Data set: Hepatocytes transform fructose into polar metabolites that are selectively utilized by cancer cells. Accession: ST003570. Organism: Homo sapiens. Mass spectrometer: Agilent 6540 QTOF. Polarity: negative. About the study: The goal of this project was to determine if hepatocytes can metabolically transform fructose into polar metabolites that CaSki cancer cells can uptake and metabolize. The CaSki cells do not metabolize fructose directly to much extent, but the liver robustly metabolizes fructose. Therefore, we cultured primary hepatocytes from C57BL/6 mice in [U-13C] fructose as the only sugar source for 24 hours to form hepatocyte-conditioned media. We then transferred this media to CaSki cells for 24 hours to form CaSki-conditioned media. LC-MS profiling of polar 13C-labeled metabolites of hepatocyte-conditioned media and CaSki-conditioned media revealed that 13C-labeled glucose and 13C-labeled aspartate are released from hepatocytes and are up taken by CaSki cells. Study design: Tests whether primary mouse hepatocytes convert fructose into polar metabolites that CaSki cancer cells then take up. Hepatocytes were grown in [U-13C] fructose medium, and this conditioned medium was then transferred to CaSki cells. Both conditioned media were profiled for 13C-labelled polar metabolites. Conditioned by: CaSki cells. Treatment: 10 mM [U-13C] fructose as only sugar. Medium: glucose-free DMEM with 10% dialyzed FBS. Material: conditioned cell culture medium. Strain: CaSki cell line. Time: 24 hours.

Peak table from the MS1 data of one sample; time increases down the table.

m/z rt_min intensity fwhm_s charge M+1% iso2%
84.008 6.46 6.1e2 6 - - -
367.030 6.47 1.6e3 11 - - -
258.769 6.47 1.2e3 12 - - -
150.888 6.47 1.1e3 14 - - -
575.125 6.47 9.7e2 19 - - -
149.007 6.47 8.8e2 8 - - -
390.661 6.47 7.6e2 14 - - -
146.877 6.47 7.0e2 8 - - -
181.035 6.47 6.6e2 10 - - -
255.940 6.47 6.4e2 9 - - -
233.074 6.49 1.8e3 8 - - -
188.080 6.49 1.7e3 6 - - -
224.057 6.49 1.5e3 9 - - -
155.087 6.49 1.4e3 12 - - -
259.028 6.49 1.3e3 5 - - -
219.054 6.49 1.2e3 8 - - -
1019.306 6.49 9.9e2 4 1 58 -
311.170 6.49 8.4e2 8 - - -
392.656 6.49 5.5e2 22 - - -
134.041 6.51 1.8e3 5 - - -
324.038 6.51 1.8e3 8 - - -
234.067 6.51 1.1e3 13 - - -
284.267 6.51 8.5e2 8 - - -
236.054 6.51 8.0e2 8 - - -
165.044 6.52 1.8e3 11 - - -
127.049 6.52 7.6e2 11 - - -
180.844 6.52 5.5e2 7 - - -
288.976 6.54 1.8e3 15 - - -
171.833 6.54 1.2e3 8 - - -
167.838 6.56 1.5e3 5 - - -
257.941 6.56 9.6e2 16 - - -
138.860 6.56 8.3e2 6 - - -
172.884 6.57 1.5e3 8 - - -
117.074 6.57 1.4e3 8 - - -
370.916 6.57 7.2e2 4 - - -
240.999 6.57 6.2e2 12 - - -
149.005 6.57 6.1e2 14 - - -
390.990 6.57 5.4e2 8 - - -
119.033 6.57 5.4e2 21 - - -
188.985 6.59 1.4e3 20 - - -
156.911 6.59 1.3e3 12 - - -
114.940 6.59 1.2e3 7 - - -
57.035 6.59 5.6e2 8 - - -
117.962 6.61 1.4e3 47 - - -
490.972 6.61 1.0e3 37 - - -
95.985 6.61 1.0e3 10 - - -
158.909 6.61 7.6e2 15 - - -
494.973 6.62 1.2e3 86 - - -
143.111 6.62 5.9e2 7 - - -
166.965 6.64 9.2e2 6 - - -
127.899 6.66 9.0e2 11 - - -
325.186 6.66 8.2e2 4 - - -
130.087 6.67 1.0e3 56 - - -
138.943 6.69 8.7e2 17 - - -
180.993 6.69 8.0e2 16 - - -
246.065 6.69 7.4e2 5 - - -
220.892 6.71 1.4e3 19 - - -
295.080 6.71 8.3e2 10 - - -
982.005 6.71 8.0e2 10 - - -
282.988 6.71 6.0e2 12 - - -
152.001 6.71 5.4e2 13 - - -
150.999 6.72 1.7e3 21 - - -
166.961 6.72 1.1e3 9 - - -
280.988 6.72 9.0e2 28 - - -
294.077 6.72 8.1e2 15 - - -
324.125 6.72 7.6e2 11 - - -
138.043 6.74 1.7e3 10 - - -
165.970 6.74 1.5e3 32 - - -
325.132 6.74 1.2e3 9 - - -
321.115 6.74 1.1e3 15 - - -
219.053 6.74 9.7e2 7 - - -
380.152 6.74 8.0e2 9 - - -
147.960 6.76 1.1e3 35 - - -
230.991 6.76 1.1e3 11 - - -
135.949 6.76 9.1e2 16 - - -
260.907 6.76 8.8e2 14 - - -
240.996 6.76 6.6e2 12 - - -
294.178 6.77 8.7e2 7 - - -
236.866 6.77 8.2e2 12 - - -
594.965 6.77 6.9e2 27 - - -
204.913 6.77 6.4e2 15 - - -
324.131 6.77 5.4e2 10 - - -
350.870 6.79 1.3e3 37 - - -
230.987 6.79 1.3e3 10 - - -
287.056 6.79 1.2e3 17 - - -
214.834 6.79 9.7e2 10 - - -
60.013 6.79 7.5e2 10 - - -
237.130 6.79 5.6e2 7 - - -
157.124 6.79 5.4e2 6 - - -
259.013 6.81 1.4e3 12 - - -
325.127 6.81 1.2e3 4 - - -
241.215 6.81 6.5e2 16 - - -
286.557 6.82 9.8e2 7 - - -
259.010 6.84 1.8e3 21 - - -
188.983 6.84 1.7e3 19 - - -
139.985 6.84 1.4e3 16 - - -
261.006 6.84 8.9e2 9 - - -
611.080 6.84 6.2e2 8 - - -
224.056 6.86 1.5e3 9 - - -
214.838 6.86 1.1e3 10 - - -
121.033 6.86 7.8e2 13 - - -
57.033 6.86 7.0e2 20 - - -
283.071 6.87 1.1e3 6 - - -
140.986 6.87 1.1e3 17 - - -
127.898 6.87 9.3e2 43 - - -
273.100 6.87 7.4e2 21 - - -
190.016 6.87 6.8e2 11 - - -
372.976 6.87 5.7e2 10 - - -
114.937 6.89 1.8e3 69 - - -
133.011 6.89 6.2e2 6 - - -
276.106 6.89 6.0e2 7 - - -
287.049 6.91 1.6e3 6 - - -
284.271 6.91 1.4e3 45 - - -
288.058 6.91 6.3e2 6 - - -
340.992 6.91 5.7e2 5 - - -
143.022 6.92 1.4e3 31 - - -
211.077 6.92 1.1e3 20 - - -
201.119 6.92 6.6e2 9 - - -
311.177 6.92 5.5e2 10 - - -
165.043 6.94 1.9e3 12 - - -
256.239 6.94 1.6e3 59 - - -
395.106 6.94 1.1e3 18 - - -
131.985 6.94 9.9e2 11 - - -
212.837 6.94 9.2e2 16 - - -
75.000 6.94 8.9e2 19 - - -
103.999 6.94 7.8e2 22 - - -
271.075 6.94 7.5e2 11 - - -
190.010 6.94 7.1e2 12 - - -
337.016 6.94 6.3e2 6 - - -
280.992 6.96 8.8e2 10 - - -
101.978 6.96 8.5e2 9 - - -
143.109 6.96 6.4e2 11 - - -
281.254 6.96 6.0e2 18 - - -
114.019 6.97 1.6e3 13 - - -
309.105 6.97 1.3e3 9 - - -
327.091 6.97 1.0e3 7 - - -
261.012 6.97 8.2e2 11 - - -
178.844 6.97 8.1e2 28 - - -
145.982 6.97 6.4e2 10 - - -
447.087 6.97 5.6e2 7 - - -
230.987 6.99 1.2e3 16 - - -
424.205 6.99 8.6e2 5 - - -
266.026 6.99 8.6e2 10 - - -
157.121 6.99 8.2e2 11 - - -
390.988 6.99 6.6e2 28 - - -
158.993 7.01 1.8e3 35 - - -
411.120 7.01 9.1e2 20 - - -
150.095 7.01 8.2e2 12 - - -
176.844 7.01 7.2e2 8 - - -
338.912 7.01 6.7e2 11 - - -
265.004 7.01 6.4e2 14 - - -
217.033 7.01 6.2e2 7 - - -
699.606 7.01 5.5e2 38 - - -
356.183 7.02 8.1e2 14 - - -
156.067 7.02 7.4e2 9 - - -
282.986 7.02 7.1e2 8 - - -
391.115 7.02 6.4e2 4 - - -
425.219 7.02 5.8e2 15 - - -
169.081 7.04 1.7e3 19 - - -
173.002 7.04 9.2e2 7 - - -
114.996 7.04 8.9e2 24 - - -
288.978 7.04 8.5e2 4 - - -
119.038 7.04 6.8e2 8 - - -
303.128 7.04 6.5e2 18 - - -
152.004 7.04 6.2e2 12 - - -
120.054 7.06 1.6e3 20 - - -
480.266 7.06 1.6e3 22 - - -
76.039 7.06 1.5e3 29 - - -
184.186 7.06 1.5e3 14 - - -
121.033 7.06 1.2e3 25 - - -
189.053 7.06 1.1e3 8 - - -
95.063 7.06 8.2e2 6 - - -
562.876 7.06 8.1e2 22 - - -
485.347 7.06 7.1e2 22 - - -
373.166 7.07 1.9e3 18 - - -
343.125 7.07 1.9e3 14 - - -
89.039 7.07 1.6e3 18 - - -
215.036 7.07 1.3e3 11 - - -
444.974 7.07 1.3e3 6 - - -
408.117 7.07 1.1e3 19 - - -
151.059 7.07 1.1e3 34 - - -
228.084 7.07 1.0e3 14 - - -
162.078 7.07 1.0e3 11 - - -
256.998 7.07 1.0e3 14 - - -
130.041 7.07 9.0e2 8 - - -
511.272 7.07 8.7e2 27 - - -
166.960 7.07 7.4e2 5 - - -
231.084 7.07 6.0e2 12 - - -
153.061 7.09 1.9e3 26 - - -
396.167 7.09 1.8e3 27 - - -
120.057 7.09 1.5e3 17 - - -
154.166 7.09 1.3e3 22 - - -
102.047 7.09 1.3e3 22 - - -
179.057 7.09 1.2e3 27 - - -
77.015 7.09 1.2e3 28 - - -
211.075 7.09 1.1e3 11 - - -
189.047 7.09 1.0e3 12 - - -
327.098 7.09 8.6e2 11 - - -
325.100 7.09 7.2e2 14 - - -
304.137 7.09 7.2e2 9 - - -
